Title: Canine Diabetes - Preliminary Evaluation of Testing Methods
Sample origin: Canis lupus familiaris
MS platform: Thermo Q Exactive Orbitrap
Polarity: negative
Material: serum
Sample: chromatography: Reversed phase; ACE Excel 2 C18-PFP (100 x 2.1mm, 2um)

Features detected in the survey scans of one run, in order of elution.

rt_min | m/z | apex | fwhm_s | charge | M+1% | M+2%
0.83 | 189.088 | 2.1e5 | 4 | - | - | -
0.83 | 149.009 | 2.1e5 | 7 | - | - | -
0.83 | 84.951 | 1.9e5 | 4 | - | - | -
0.83 | 300.039 | 1.6e5 | 6 | - | - | -
0.83 | 205.035 | 1.1e5 | 4 | - | - | -
0.83 | 286.955 | 8.4e4 | 4 | - | - | -
0.83 | 326.091 | 7.2e4 | 5 | - | - | -
0.83 | 175.072 | 6.4e4 | 4 | - | - | -
0.83 | 242.987 | 6.3e4 | 3 | - | - | -
0.83 | 170.871 | 5.0e4 | 5 | - | - | -
0.84 | 218.007 | 4.0e5 | 3 | - | - | -
0.84 | 344.102 | 3.8e5 | 3 | - | - | -
0.84 | 114.020 | 3.4e5 | 5 | - | - | -
0.84 | 273.120 | 3.0e5 | 4 | - | - | -
0.84 | 239.989 | 2.9e5 | 2 | - | - | -
0.84 | 318.992 | 2.6e5 | 5 | - | - | -
0.84 | 253.057 | 2.5e5 | 3 | - | - | -
0.84 | 194.103 | 2.3e5 | 3 | - | - | -
0.84 | 78.985 | 2.3e5 | 4 | - | - | -
0.84 | 270.029 | 2.2e5 | 4 | - | - | -
0.84 | 163.061 | 2.1e5 | 4 | - | - | -
0.84 | 369.067 | 2.1e5 | 8 | - | - | -
0.84 | 152.986 | 2.0e5 | 4 | - | - | -
0.84 | 112.971 | 2.0e5 | 4 | - | - | -
0.84 | 131.010 | 1.8e5 | 3 | - | - | -
0.84 | 360.097 | 1.4e5 | 3 | - | - | -
0.84 | 253.020 | 1.2e5 | 4 | - | - | -
0.84 | 387.078 | 1.1e5 | 5 | - | - | -
0.84 | 168.935 | 1.1e5 | 2 | - | - | -
0.84 | 222.953 | 1.0e5 | 2 | - | - | -
0.84 | 263.981 | 8.7e4 | 4 | - | - | -
0.84 | 289.070 | 8.7e4 | 3 | - | - | -
0.84 | 136.863 | 7.9e4 | 11 | - | - | -
0.84 | 137.986 | 7.0e4 | 4 | - | - | -
0.84 | 91.040 | 6.1e4 | 3 | - | - | -
0.84 | 172.970 | 5.9e4 | 23 | - | - | -
0.84 | 92.025 | 5.6e4 | 23 | - | - | -
0.84 | 154.966 | 5.4e4 | 4 | - | - | -
0.84 | 126.944 | 4.1e4 | 9 | - | - | -
0.85 | 211.028 | 4.6e5 | 4 | 1 | 9 | -
0.85 | 248.021 | 3.6e5 | 3 | - | - | -
0.85 | 292.011 | 2.8e5 | 3 | - | - | -
0.85 | 261.042 | 2.2e5 | 4 | - | - | -
0.85 | 114.056 | 2.2e5 | 3 | - | - | -
0.85 | 89.010 | 1.9e5 | 23 | - | - | -
0.85 | 239.041 | 1.5e5 | 4 | - | - | -
0.85 | 239.077 | 1.3e5 | 2 | - | - | -
0.85 | 340.974 | 1.3e5 | 4 | - | - | -
0.85 | 210.008 | 1.2e5 | 5 | - | - | -
0.85 | 158.046 | 1.2e5 | 3 | - | - | -
0.85 | 203.067 | 1.1e5 | 5 | - | - | -
0.85 | 176.002 | 6.1e4 | 3 | - | - | -
0.85 | 190.036 | 5.6e4 | 6 | - | - | -
0.85 | 304.982 | 4.9e4 | 5 | - | - | -
0.85 | 334.957 | 4.6e4 | 4 | - | - | -
0.85 | 296.984 | 4.6e4 | 3 | - | - | -
0.85 | 101.007 | 4.0e4 | 26 | - | - | -
0.86 | 182.013 | 4.7e5 | 4 | - | - | -
0.86 | 312.943 | 4.1e5 | 7 | 1 | 7 | -
0.86 | 164.927 | 3.3e5 | 9 | - | - | -
0.86 | 271.051 | 2.4e5 | 3 | - | - | -
0.86 | 225.021 | 2.0e5 | 2 | - | - | -
0.86 | 171.043 | 1.3e5 | 4 | - | - | -
0.86 | 181.072 | 1.3e5 | 3 | - | - | -
0.86 | 166.924 | 1.2e5 | 7 | - | - | -
0.86 | 232.975 | 1.1e5 | 6 | - | - | -
0.86 | 142.996 | 1.0e5 | 3 | - | - | -
0.86 | 143.046 | 9.8e4 | 4 | - | - | -
0.86 | 208.917 | 9.7e4 | 8 | - | - | -
0.86 | 132.967 | 8.6e4 | 3 | - | - | -
0.86 | 271.008 | 8.2e4 | 2 | - | - | -
0.86 | 424.920 | 7.3e4 | 7 | - | - | -
0.86 | 252.907 | 6.9e4 | 8 | - | - | -
0.86 | 249.957 | 6.3e4 | 3 | - | - | -
0.86 | 259.986 | 5.3e4 | 4 | - | - | -
0.86 | 180.881 | 4.9e4 | 9 | - | - | -
0.86 | 340.938 | 4.7e4 | 7 | - | - | -
0.86 | 290.968 | 4.2e4 | 5 | - | - | -
0.86 | 235.022 | 4.1e4 | 3 | - | - | -
0.86 | 138.031 | 4.0e4 | 8 | - | - | -
0.86 | 160.025 | 3.9e4 | 10 | - | - | -
0.86 | 156.916 | 3.7e4 | 6 | - | - | -
0.86 | 189.999 | 3.7e4 | 24 | - | - | -
0.88 | 194.997 | 3.4e5 | 5 | - | - | -
0.88 | 431.104 | 3.3e5 | 3 | - | - | -
0.88 | 377.085 | 3.2e5 | 3 | - | - | -
0.88 | 233.078 | 3.2e5 | 4 | - | - | -
0.88 | 387.114 | 3.0e5 | 3 | - | - | -
0.88 | 287.052 | 1.9e5 | 3 | - | - | -
0.88 | 178.884 | 1.6e5 | 9 | - | - | -
0.88 | 127.051 | 1.5e5 | 4 | - | - | -
0.88 | 130.015 | 1.3e5 | 16 | - | - | -
0.88 | 418.903 | 1.1e5 | 6 | - | - | -
0.88 | 159.077 | 1.1e5 | 3 | - | - | -
0.88 | 146.010 | 8.4e4 | 8 | - | - | -
0.88 | 310.881 | 8.0e4 | 6 | - | - | -
0.88 | 247.026 | 8.0e4 | 3 | - | - | -
0.88 | 341.109 | 8.0e4 | 3 | - | - | -
0.88 | 231.955 | 6.7e4 | 4 | - | - | -
0.88 | 313.880 | 6.3e4 | 5 | - | - | -
0.88 | 136.932 | 5.8e4 | 8 | - | - | -
0.88 | 347.075 | 5.7e4 | 5 | - | - | -
0.88 | 401.094 | 4.2e4 | 5 | - | - | -
0.88 | 267.071 | 4.0e4 | 5 | - | - | -
0.88 | 261.022 | 4.0e4 | 4 | - | - | -
0.89 | 276.066 | 4.2e5 | 3 | 1 | 12 | -
0.89 | 216.992 | 2.4e5 | 3 | - | - | -
0.89 | 173.002 | 2.0e5 | 3 | - | - | -
0.89 | 197.808 | 1.9e5 | 4 | - | - | -
0.89 | 195.811 | 1.4e5 | 4 | - | - | -
0.89 | 177.004 | 8.7e4 | 5 | - | - | -
0.89 | 312.060 | 4.6e4 | 3 | - | - | -
0.89 | 366.079 | 4.5e4 | 6 | - | - | -
0.89 | 99.020 | 3.9e4 | 7 | - | - | -
0.89 | 141.031 | 3.4e4 | 8 | - | - | -
0.90 | 198.050 | 3.6e5 | 3 | - | - | -
0.90 | 160.062 | 2.7e5 | 3 | - | - | -
0.90 | 188.021 | 2.5e5 | 3 | - | - | -
0.90 | 166.039 | 2.5e5 | 3 | - | - | -
0.90 | 133.081 | 2.1e5 | 3 | - | - | -
0.90 | 364.100 | 9.7e4 | 3 | - | - | -
0.90 | 150.024 | 9.2e4 | 4 | - | - | -
0.90 | 149.003 | 7.4e4 | 5 | - | - | -
0.90 | 203.104 | 5.2e4 | 3 | - | - | -
0.90 | 186.956 | 4.9e4 | 3 | - | - | -
0.92 | 141.067 | 2.0e5 | 4 | - | - | -
0.92 | 314.881 | 1.8e5 | 5 | - | - | -
0.92 | 243.028 | 1.1e5 | 3 | - | - | -
0.92 | 290.088 | 9.5e4 | 3 | - | - | -
0.92 | 380.083 | 9.2e4 | 4 | - | - | -
0.92 | 112.015 | 9.1e4 | 4 | - | - | -
0.92 | 311.883 | 7.1e4 | 6 | - | - | -
0.92 | 246.064 | 5.1e4 | 5 | - | - | -
0.92 | 224.068 | 4.3e4 | 5 | - | - | -
0.92 | 230.976 | 3.4e4 | 6 | - | - | -
0.93 | 182.046 | 4.5e5 | 4 | - | - | -
0.93 | 112.052 | 3.9e5 | 4 | - | - | -
0.93 | 138.056 | 1.2e5 | 3 | - | - | -
0.93 | 245.042 | 1.0e5 | 5 | - | - | -
0.93 | 278.100 | 8.7e4 | 3 | - | - | -
0.93 | 145.098 | 7.5e4 | 3 | - | - | -
0.93 | 156.041 | 7.5e4 | 4 | - | - | -
0.93 | 181.018 | 7.2e4 | 5 | - | - | -
0.93 | 224.080 | 6.4e4 | 3 | - | - | -
0.93 | 256.092 | 6.3e4 | 3 | - | - | -
0.93 | 130.999 | 5.9e4 | 6 | - | - | -
0.93 | 170.991 | 4.9e4 | 4 | - | - | -
0.93 | 214.981 | 3.7e4 | 3 | - | - | -
0.95 | 208.986 | 3.4e5 | 4 | - | - | -
0.95 | 264.109 | 2.4e5 | 2 | - | - | -
0.95 | 126.031 | 1.8e5 | 4 | - | - | -
0.95 | 357.180 | 1.5e5 | 3 | - | - | -
0.95 | 182.057 | 1.4e5 | 7 | - | - | -
0.95 | 177.063 | 1.4e5 | 3 | - | - | -
0.95 | 348.059 | 1.3e5 | 3 | - | - | -
0.95 | 161.009 | 1.2e5 | 6 | - | - | -
0.95 | 210.983 | 1.2e5 | 3 | - | - | -
0.95 | 258.075 | 4.4e4 | 6 | - | - | -
0.95 | 278.087 | 3.6e4 | 3 | - | - | -
0.96 | 281.015 | 4.1e5 | 3 | - | - | -
0.96 | 226.996 | 3.0e5 | 5 | - | - | -
0.96 | 280.140 | 2.5e5 | 3 | - | - | -
0.96 | 258.064 | 2.5e5 | 3 | - | - | -
0.96 | 362.070 | 2.5e5 | 4 | 1 | 13 | -
0.96 | 274.091 | 1.9e5 | 3 | - | - | -
0.96 | 293.051 | 1.8e5 | 3 | - | - | -
0.96 | 368.083 | 1.7e5 | 3 | - | - | -
0.96 | 142.999 | 1.7e5 | 3 | - | - | -
0.96 | 247.063 | 1.6e5 | 4 | - | - | -
0.96 | 367.208 | 1.4e5 | 3 | - | - | -
0.96 | 99.009 | 1.4e5 | 4 | - | - | -
0.96 | 311.062 | 1.4e5 | 4 | - | - | -
0.96 | 263.004 | 1.1e5 | 3 | - | - | -
0.96 | 468.031 | 9.1e4 | 4 | - | - | -
0.96 | 452.066 | 9.0e4 | 3 | - | - | -
0.96 | 318.080 | 8.6e4 | 3 | - | - | -
0.96 | 264.062 | 8.0e4 | 3 | - | - | -
0.96 | 336.062 | 6.2e4 | 3 | - | - | -
0.96 | 111.009 | 6.0e4 | 5 | - | - | -
0.96 | 234.005 | 5.2e4 | 3 | - | - | -
0.96 | 368.119 | 5.0e4 | 4 | - | - | -
0.97 | 194.049 | 1.6e5 | 3 | - | - | -
0.97 | 231.012 | 1.4e5 | 6 | - | - | -
0.97 | 125.036 | 1.1e5 | 4 | - | - | -
0.97 | 217.046 | 9.3e4 | 5 | - | - | -
0.97 | 277.995 | 8.8e4 | 4 | - | - | -
0.97 | 261.059 | 7.9e4 | 3 | - | - | -
0.97 | 151.007 | 5.7e4 | 5 | - | - | -
0.97 | 263.088 | 4.5e4 | 3 | - | - | -
0.97 | 211.067 | 3.8e4 | 2 | - | - | -
0.97 | 458.115 | 3.5e4 | 3 | - | - | -
0.97 | 303.051 | 3.4e4 | 6 | - | - | -
0.98 | 102.019 | 4.7e5 | 5 | - | - | -
0.98 | 187.022 | 1.7e5 | 6 | - | - | -
0.98 | 241.080 | 1.6e5 | 4 | - | - | -
0.98 | 188.002 | 1.4e5 | 3 | - | - | -
0.98 | 307.053 | 1.1e5 | 3 | - | - | -
0.98 | 278.063 | 9.4e4 | 4 | - | - | -
0.98 | 285.070 | 8.9e4 | 6 | - | - | -
0.98 | 176.994 | 8.8e4 | 6 | - | - | -
0.98 | 231.052 | 7.1e4 | 3 | - | - | -
0.98 | 170.007 | 4.4e4 | 3 | - | - | -
0.98 | 217.083 | 3.7e4 | 5 | - | - | -
1.00 | 100.988 | 1.2e5 | 19 | - | - | -
1.00 | 189.004 | 1.2e5 | 5 | - | - | -
1.00 | 124.007 | 1.1e5 | 3 | - | - | -
1.00 | 188.068 | 1.1e5 | 3 | - | - | -
1.00 | 280.104 | 9.5e4 | 4 | - | - | -
1.00 | 164.947 | 8.0e4 | 14 | - | - | -
1.00 | 235.009 | 7.9e4 | 5 | - | - | -
1.00 | 155.874 | 7.2e4 | 6 | - | - | -
1.00 | 145.014 | 6.2e4 | 9 | - | - | -
1.00 | 253.034 | 6.0e4 | 3 | - | - | -
1.00 | 231.978 | 5.7e4 | 10 | - | - | -
1.00 | 370.099 | 5.6e4 | 3 | - | - | -
1.00 | 217.016 | 5.0e4 | 6 | - | - | -
1.00 | 248.993 | 4.1e4 | 5 | - | - | -
1.00 | 281.051 | 3.6e4 | 4 | - | - | -
1.01 | 197.808 | 2.5e5 | 7 | - | - | -
1.01 | 195.811 | 2.3e5 | 6 | - | - | -
1.01 | 135.971 | 1.4e5 | 3 | - | - | -
1.01 | 199.805 | 1.3e5 | 6 | - | - | -
1.01 | 204.980 | 1.2e5 | 13 | - | - | -
1.01 | 183.848 | 5.9e4 | 2 | - | - | -
1.01 | 257.819 | 5.6e4 | 6 | - | - | -
1.01 | 255.822 | 5.6e4 | 6 | - | - | -
1.01 | 183.005 | 5.2e4 | 3 | - | - | -
1.01 | 139.015 | 4.9e4 | 5 | - | - | -
1.01 | 381.126 | 3.8e4 | 3 | - | - | -
1.02 | 201.136 | 4.7e5 | 4 | 1 | 7 | -
1.02 | 158.021 | 4.3e5 | 3 | - | - | -
1.02 | 291.022 | 3.9e5 | 4 | - | - | -
1.02 | 115.015 | 3.8e5 | 4 | - | - | -
1.02 | 256.991 | 3.2e5 | 4 | - | - | -
1.02 | 118.051 | 2.1e5 | 3 | - | - | -
1.02 | 174.041 | 7.9e4 | 5 | - | - | -
1.02 | 112.937 | 5.1e4 | 3 | - | - | -
1.02 | 110.025 | 4.9e4 | 54 | - | - | -
1.02 | 160.918 | 4.5e4 | 15 | - | - | -
1.02 | 231.941 | 4.3e4 | 5 | - | - | -
1.02 | 258.985 | 4.2e4 | 3 | - | - | -
1.02 | 176.962 | 4.2e4 | 14 | - | - | -
1.02 | 269.123 | 4.1e4 | 2 | - | - | -
1.02 | 316.878 | 3.7e4 | 5 | - | - | -
1.04 | 229.048 | 1.7e5 | 4 | - | - | -
1.04 | 83.013 | 1.2e5 | 26 | - | - | -
1.04 | 199.011 | 1.1e5 | 3 | - | - | -
1.04 | 171.041 | 9.5e4 | 4 | - | - | -
1.04 | 112.040 | 6.9e4 | 5 | - | - | -
1.04 | 190.072 | 6.8e4 | 4 | - | - | -
1.04 | 158.979 | 5.1e4 | 15 | - | - | -
1.04 | 253.056 | 3.5e4 | 2 | - | - | -
1.05 | 126.020 | 4.3e5 | 5 | - | - | -
1.05 | 227.115 | 1.9e5 | 3 | - | - | -
1.05 | 225.124 | 1.7e5 | 3 | - | - | -
1.05 | 317.110 | 1.4e5 | 2 | - | - | -
1.05 | 84.990 | 1.3e5 | 21 | - | - | -
1.05 | 89.075 | 8.5e4 | 4 | - | - | -
1.05 | 185.057 | 7.8e4 | 4 | - | - | -
1.05 | 275.981 | 7.5e4 | 5 | - | - | -
1.05 | 180.900 | 6.1e4 | 14 | - | - | -
1.05 | 256.007 | 6.0e4 | 5 | - | - | -
1.05 | 144.923 | 5.5e4 | 13 | - | - | -
1.05 | 170.943 | 5.4e4 | 9 | - | - | -
1.05 | 196.921 | 5.2e4 | 9 | - | - | -
1.05 | 154.996 | 4.1e4 | 7 | - | - | -
1.05 | 237.062 | 3.9e4 | 3 | - | - | -
1.05 | 136.910 | 3.7e4 | 11 | - | - | -
1.06 | 115.004 | 3.5e5 | 4 | - | - | -
1.06 | 190.928 | 2.0e5 | 13 | - | - | -
1.06 | 244.991 | 1.6e5 | 4 | - | - | -
1.06 | 146.939 | 1.3e5 | 13 | - | - | -
1.06 | 234.026 | 1.1e5 | 5 | - | - | -
1.06 | 198.936 | 1.1e5 | 14 | - | - | -
1.06 | 264.965 | 9.9e4 | 6 | - | - | -
1.06 | 128.010 | 7.9e4 | 3 | - | - | -
1.06 | 212.018 | 5.8e4 | 5 | - | - | -
1.06 | 216.966 | 4.2e4 | 3 | - | - | -
1.08 | 152.996 | 2.0e5 | 3 | - | - | -
1.08 | 260.089 | 1.4e5 | 4 | - | - | -
1.08 | 394.074 | 7.4e4 | 7 | - | - | -
1.08 | 214.033 | 6.4e4 | 4 | - | - | -
1.08 | 304.079 | 5.9e4 | 7 | - | - | -
1.08 | 233.011 | 5.6e4 | 3 | - | - | -
1.08 | 258.023 | 4.4e4 | 3 | - | - | -
1.08 | 285.034 | 4.4e4 | 3 | - | - | -
1.08 | 203.983 | 3.7e4 | 11 | - | - | -
1.08 | 374.913 | 3.5e4 | 13 | - | - | -
1.09 | 236.969 | 3.0e5 | 4 | - | - | -
1.09 | 139.051 | 2.0e5 | 3 | - | - | -
1.09 | 293.081 | 1.6e5 | 3 | - | - | -
1.09 | 192.979 | 1.2e5 | 4 | - | - | -
1.09 | 222.008 | 1.1e5 | 4 | - | - | -
1.09 | 79.956 | 9.7e4 | 3 | - | - | -
1.09 | 164.984 | 7.7e4 | 4 | - | - | -
1.09 | 125.991 | 7.0e4 | 4 | - | - | -
1.09 | 182.950 | 6.3e4 | 4 | - | - | -
1.09 | 254.949 | 4.6e4 | 4 | - | - | -
1.09 | 284.918 | 4.4e4 | 10 | - | - | -
1.09 | 98.949 | 4.4e4 | 10 | - | - | -
1.09 | 342.928 | 4.1e4 | 4 | - | - | -
1.09 | 348.946 | 3.4e4 | 3 | - | - | -
1.09 | 241.044 | 3.4e4 | 6 | - | - | -
1.09 | 74.024 | 3.3e4 | 5 | - | - | -
1.10 | 196.073 | 3.7e5 | 3 | - | - | -
1.10 | 215.015 | 2.7e5 | 2 | - | - | -
1.10 | 225.044 | 2.5e5 | 3 | - | - | -
1.10 | 146.961 | 1.9e5 | 19 | - | - | -
1.10 | 263.052 | 1.1e5 | 4 | - | - | -
1.10 | 247.093 | 9.0e4 | 3 | - | - | -
1.10 | 217.012 | 8.3e4 | 3 | - | - | -
1.10 | 164.957 | 3.9e4 | 11 | - | - | -
1.10 | 290.948 | 3.6e4 | 14 | - | - | -
1.10 | 232.914 | 3.5e4 | 10 | - | - | -
1.10 | 138.031 | 3.3e4 | 6 | - | - | -
1.12 | 262.002 | 2.8e5 | 4 | - | - | -
1.12 | 191.020 | 2.7e5 | 3 | - | - | -
1.12 | 175.025 | 2.3e5 | 4 | - | - | -
1.12 | 180.973 | 2.2e5 | 6 | - | - | -
1.12 | 246.029 | 2.0e5 | 4 | - | - | -
1.12 | 132.995 | 2.0e5 | 5 | - | - | -
1.12 | 148.955 | 2.0e5 | 6 | - | - | -
1.12 | 160.061 | 1.8e5 | 4 | - | - | -
1.12 | 312.882 | 1.6e5 | 6 | - | - | -
1.12 | 314.880 | 1.5e5 | 6 | - | - | -
1.12 | 242.943 | 1.2e5 | 13 | - | - | -
1.12 | 152.979 | 1.1e5 | 12 | - | - | -
1.12 | 168.981 | 9.9e4 | 4 | - | - | -
1.12 | 152.986 | 8.9e4 | 3 | - | - | -
1.12 | 240.928 | 8.3e4 | 11 | - | - | -
1.12 | 293.031 | 8.1e4 | 2 | - | - | -
1.12 | 259.986 | 7.5e4 | 4 | - | - | -
1.12 | 270.010 | 7.5e4 | 4 | - | - | -
1.12 | 310.882 | 6.9e4 | 12 | - | - | -
1.12 | 170.871 | 6.9e4 | 4 | - | - | -
1.12 | 311.883 | 6.8e4 | 6 | - | - | -
1.12 | 260.967 | 6.7e4 | 4 | - | - | -
1.12 | 251.973 | 6.7e4 | 3 | - | - | -
1.12 | 184.059 | 6.7e4 | 4 | - | - | -
1.12 | 210.972 | 6.6e4 | 6 | - | - | -
1.12 | 158.847 | 6.2e4 | 8 | - | - | -
1.12 | 96.009 | 5.9e4 | 9 | - | - | -
1.12 | 190.036 | 5.2e4 | 5 | - | - | -
1.12 | 231.955 | 4.9e4 | 7 | - | - | -
1.12 | 157.025 | 4.9e4 | 5 | - | - | -
1.12 | 226.918 | 4.9e4 | 9 | - | - | -
1.12 | 261.073 | 4.5e4 | 5 | - | - | -
1.12 | 224.963 | 4.4e4 | 11 | - | - | -
1.12 | 313.880 | 4.2e4 | 11 | - | - | -
1.12 | 170.833 | 4.1e4 | 6 | - | - | -
1.12 | 266.945 | 4.0e4 | 8 | - | - | -
1.12 | 131.999 | 4.0e4 | 5 | - | - | -
1.12 | 314.017 | 4.0e4 | 3 | - | - | -
1.12 | 166.833 | 3.7e4 | 5 | - | - | -
1.13 | 218.946 | 3.5e5 | 12 | 1 | 3 | -
1.13 | 248.960 | 2.1e5 | 3 | - | - | -
1.13 | 275.038 | 1.1e5 | 4 | - | - | -
1.13 | 226.978 | 1.0e5 | 2 | - | - | -
1.13 | 293.049 | 8.0e4 | 4 | - | - | -
1.13 | 136.932 | 5.4e4 | 12 | - | - | -
1.13 | 194.927 | 4.0e4 | 10 | - | - | -
1.13 | 291.033 | 3.5e4 | 4 | - | - | -
1.14 | 187.022 | 2.4e5 | 4 | - | - | -
1.14 | 193.017 | 2.2e5 | 5 | - | - | -
1.14 | 172.941 | 1.6e5 | 13 | - | - | -
1.14 | 231.012 | 1.6e5 | 4 | - | - | -
1.14 | 115.040 | 1.5e5 | 11 | - | - | -
1.14 | 176.993 | 1.1e5 | 3 | - | - | -
1.14 | 145.062 | 1.0e5 | 4 | - | - | -
1.14 | 248.993 | 9.8e4 | 3 | - | - | -
1.14 | 114.056 | 4.9e4 | 5 | - | - | -
1.16 | 112.999 | 2.2e5 | 704 | - | - | -
1.16 | 130.051 | 1.3e5 | 3 | - | - | -
1.16 | 159.005 | 7.0e4 | 2 | - | - | -
1.16 | 320.914 | 3.6e4 | 4 | - | - | -
1.17 | 155.010 | 3.6e5 | 4 | - | - | -
1.17 | 111.020 | 1.5e5 | 4 | - | - | -
1.17 | 203.067 | 1.2e5 | 5 | - | - | -
1.18 | 235.039 | 2.0e5 | 4 | 1 | 16 | -
1.18 | 161.009 | 1.9e5 | 5 | - | - | -
1.18 | 158.046 | 1.4e5 | 3 | - | - | -
1.18 | 236.060 | 1.3e5 | 3 | - | - | -
1.18 | 74.024 | 1.2e5 | 5 | - | - | -
1.18 | 172.977 | 6.1e4 | 6 | - | - | -
1.19 | 103.004 | 3.0e5 | 9 | - | - | -
1.19 | 178.994 | 1.9e5 | 6 | - | - | -
1.19 | 92.007 | 1.7e5 | 126 | - | - | -
1.19 | 224.999 | 1.3e5 | 8 | - | - | -
1.19 | 103.015 | 1.2e5 | 91 | - | - | -
1.19 | 375.022 | 9.9e4 | 3 | - | - | -
1.19 | 251.077 | 9.0e4 | 6 | - | - | -
1.19 | 88.012 | 8.1e4 | 7 | - | - | -
1.19 | 323.007 | 8.1e4 | 3 | - | - | -
1.19 | 268.989 | 6.6e4 | 7 | - | - | -
1.19 | 114.024 | 3.8e4 | 6 | - | - | -
1.21 | 262.972 | 3.6e5 | 8 | - | - | -
1.21 | 232.975 | 3.5e5 | 8 | - | - | -
1.21 | 306.998 | 2.7e5 | 5 | - | - | -
1.21 | 306.962 | 2.1e5 | 7 | - | - | -
1.21 | 84.009 | 1.0e5 | 15 | - | - | -
